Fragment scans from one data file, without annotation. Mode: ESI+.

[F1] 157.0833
51.9410 115
52.9475 970
61.0403 535
67.9977 404
83.9323 119
96.9369 999
97.0738 179
97.9373 265
100.9323 241
157.0856 343

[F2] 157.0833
43.0177 51
52.9498 86
53.9393 199
71.0495 42
71.9595 215
83.9277 36
96.9368 999
96.9687 26

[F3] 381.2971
58.0647 166
90.9734 104
173.0950 83
180.0760 44
192.1363 200
244.8676 196
253.9461 87
318.2787 52
350.1188 50
381.2985 999

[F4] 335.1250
41.0376 61
64.9778 205
85.1016 45
91.0532 160
198.9275 58
228.9750 112
288.9087 16
291.2508 63
335.1233 999

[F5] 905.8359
578.5126 91
603.5331 324
604.5347 483
605.5488 778
606.5514 999
607.5568 98
629.5424 90
632.5670 211
770.8381 106
905.8298 778

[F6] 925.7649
226.9499 61
430.9151 27
517.8290 12
586.7976 24
646.6646 18
653.8402 23
776.9035 14
858.5873 11
902.8165 15
925.7606 999

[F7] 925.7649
277.2126 27
497.3492 17
589.3528 41
653.8201 19
669.5688 14
674.6661 21
829.1017 20
867.7724 22
922.4633 46
925.7595 999

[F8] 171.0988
53.9468 360
57.9344 180
72.0429 157
93.9756 118
94.9760 146
96.9361 424
97.9380 999
98.9353 162
98.9617 405
124.0047 733

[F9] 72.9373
43.0179 269
44.0500 136
45.0340 852
55.9349 999
72.9369 746

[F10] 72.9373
41.0381 146
42.0338 132
43.0187 140
44.0135 232
44.0498 84
45.0342 982
45.0586 20
55.9347 700
72.9374 999

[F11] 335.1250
81.0684 241
109.0926 119
214.8913 222
218.9874 95
240.8675 90
266.9164 173
289.1253 165
303.2299 182
317.1874 157
335.1232 999

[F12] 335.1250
79.0551 121
90.9747 204
200.0474 76
228.9041 355
250.8913 113
261.1053 183
291.1010 67
303.2196 111
317.1966 139
335.1287 999

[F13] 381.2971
64.9782 179
81.0700 132
90.9762 209
147.0797 122
175.1465 212
184.8843 164
205.0222 155
268.9554 93
335.1716 113
381.2955 999

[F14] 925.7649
378.8926 17
448.8982 35
598.8279 15
653.7581 14
721.7833 18
857.8065 13
858.7753 17
879.6516 15
923.9943 17
925.7635 999

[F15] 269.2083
55.0568 36
73.0249 105
73.0404 124
75.0455 451
83.0858 236
109.1017 50
175.8686 120
178.8705 563
182.1555 269
269.2068 999

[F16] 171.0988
41.0389 337
45.0325 374
58.0658 460
83.9272 383
93.9659 269
96.9359 711
97.9348 999
97.9767 36

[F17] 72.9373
42.0350 370
43.0177 244
43.0536 153
44.0482 236
45.0157 166
45.0337 999
55.9346 335
56.0484 232
57.0349 160
72.9367 785

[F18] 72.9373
41.0387 352
42.0346 362
43.0167 178
43.0544 287
44.0501 870
44.9979 221
45.0338 999
55.9346 229
56.0499 172
72.9360 869

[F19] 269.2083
41.0394 303
64.9754 784
71.0860 165
73.0367 122
167.8592 226
213.1052 80
226.0504 90
237.1105 798
237.1673 67
269.2089 999

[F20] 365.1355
123.0434 141
155.1031 155
163.0762 150
203.0540 134
212.8362 89
245.0959 184
305.3202 83
323.0798 79
347.2413 140
365.1342 999

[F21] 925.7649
226.9496 23
463.3006 10
643.5107 22
746.9904 43
759.6464 15
812.7030 13
830.9951 9
892.1429 36
902.8706 23
925.7630 999

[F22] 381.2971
202.8611 191
255.9600 451
261.1074 228
308.2528 282
348.8965 212
349.1951 72
350.1665 259
360.9946 256
381.2966 999

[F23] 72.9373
43.0179 283
44.0509 341
44.9963 66
45.0336 566
45.0538 111
55.0535 96
55.9346 638
56.0500 73
58.0650 130
72.9372 999

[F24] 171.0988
40.9685 298
57.9333 279
91.0523 493
93.9740 481
94.9753 193
96.9377 372
97.9377 999
154.0635 444
154.0844 431
156.0931 276

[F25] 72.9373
41.0389 231
42.0333 52
43.0182 188
43.1020 63
44.0503 558
45.0339 999
55.9343 690
56.0503 159
70.0650 75
72.9370 592

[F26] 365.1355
45.9904 51
126.0499 75
203.0541 80
228.9090 56
243.0963 40
249.9072 65
270.8776 93
307.2696 84
321.2259 111
365.1365 999

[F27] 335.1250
90.9751 442
109.0632 154
184.8897 44
228.9758 142
253.1319 77
299.2006 141
303.1187 86
303.1389 81
317.1967 60
335.1248 999

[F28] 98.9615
56.0470 43
69.0337 22
70.9417 291
72.9370 60
80.9735 999
81.0445 42
82.0660 58

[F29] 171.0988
43.0549 392
52.9479 265
53.9468 99
55.0521 393
70.9405 319
73.0616 305
79.9516 783
94.9729 87
96.9371 291
97.9386 999

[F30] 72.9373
41.0269 206
42.0106 216
42.0337 127
43.0558 66
44.0120 134
44.0494 407
45.0340 551
55.9355 732
71.0685 91
72.9376 999

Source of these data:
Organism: Homo sapiens
MS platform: 6545 Q-TOF LC/MS
Dataset: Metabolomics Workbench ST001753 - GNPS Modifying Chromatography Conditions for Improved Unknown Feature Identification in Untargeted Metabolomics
